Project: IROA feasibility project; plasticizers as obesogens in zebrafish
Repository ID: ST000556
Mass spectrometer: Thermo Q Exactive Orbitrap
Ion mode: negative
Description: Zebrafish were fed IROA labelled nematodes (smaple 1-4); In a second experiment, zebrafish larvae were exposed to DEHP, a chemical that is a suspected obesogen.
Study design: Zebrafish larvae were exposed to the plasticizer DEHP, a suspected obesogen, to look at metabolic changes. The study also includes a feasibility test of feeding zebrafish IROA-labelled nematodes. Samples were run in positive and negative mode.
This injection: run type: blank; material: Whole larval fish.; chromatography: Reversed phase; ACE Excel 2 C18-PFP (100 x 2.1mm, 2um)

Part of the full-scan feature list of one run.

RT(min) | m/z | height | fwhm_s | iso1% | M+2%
16.04 | 92.025 | 8.0e4 | 2 | - | -
16.07 | 375.275 | 1.5e4 | 3 | 29 | -
16.08 | 253.217 | 3.4e4 | 3 | 19 | -
16.08 | 365.246 | 2.0e4 | 4 | 28 | 42
16.09 | 92.025 | 7.2e4 | 2 | - | -
16.13 | 92.025 | 7.7e4 | 3 | - | -
16.19 | 92.025 | 8.2e4 | 3 | - | -
16.19 | 386.197 | 3.4e4 | 3 | 29 | -
16.22 | 92.025 | 8.7e4 | 5 | - | -
16.22 | 523.155 | 2.5e4 | 5 | - | -
16.23 | 279.233 | 2.9e4 | 3 | 20 | -
16.23 | 525.152 | 1.4e4 | 6 | 35 | -
16.27 | 91.030 | 2.0e4 | 20 | - | -
16.27 | 92.007 | 4.1e4 | 13 | - | -
16.28 | 90.009 | 1.5e4 | 5 | - | -
16.32 | 131.036 | 6.0e4 | 2 | - | -
16.32 | 110.036 | 4.5e4 | 14 | - | -
16.32 | 122.036 | 4.4e4 | 2 | - | -
16.32 | 124.051 | 4.0e4 | 2 | - | -
16.32 | 148.052 | 3.1e4 | 1 | - | -
16.32 | 159.067 | 2.0e4 | 1 | - | -
16.32 | 149.047 | 1.9e4 | 2 | - | -
16.32 | 107.025 | 1.9e4 | 2 | - | -
16.32 | 175.062 | 1.7e4 | 2 | - | -
16.32 | 123.056 | 1.6e4 | 3 | - | -
16.32 | 186.078 | 1.6e4 | 1 | - | -
16.32 | 150.067 | 1.5e4 | 2 | - | -
16.32 | 138.067 | 1.5e4 | 4 | - | -
16.32 | 104.025 | 1.4e4 | 1 | - | -
16.32 | 147.067 | 1.3e4 | 3 | - | -
16.33 | 407.204 | 1.3e4 | 7 | - | -
16.36 | 92.025 | 8.7e4 | 6 | - | -
16.36 | 283.263 | 6.1e4 | 8 | 25 | -
16.38 | 186.078 | 1.9e4 | 1 | - | -
16.39 | 92.025 | 7.2e4 | 1 | - | -
16.43 | 806.584 | 2.7e4 | 107 | - | -
16.44 | 109.041 | 1.0e5 | 1 | - | -
16.44 | 107.036 | 9.1e4 | 10 | - | -
16.44 | 145.052 | 7.9e4 | 1 | - | -
16.44 | 130.041 | 7.6e4 | 3 | 8 | -
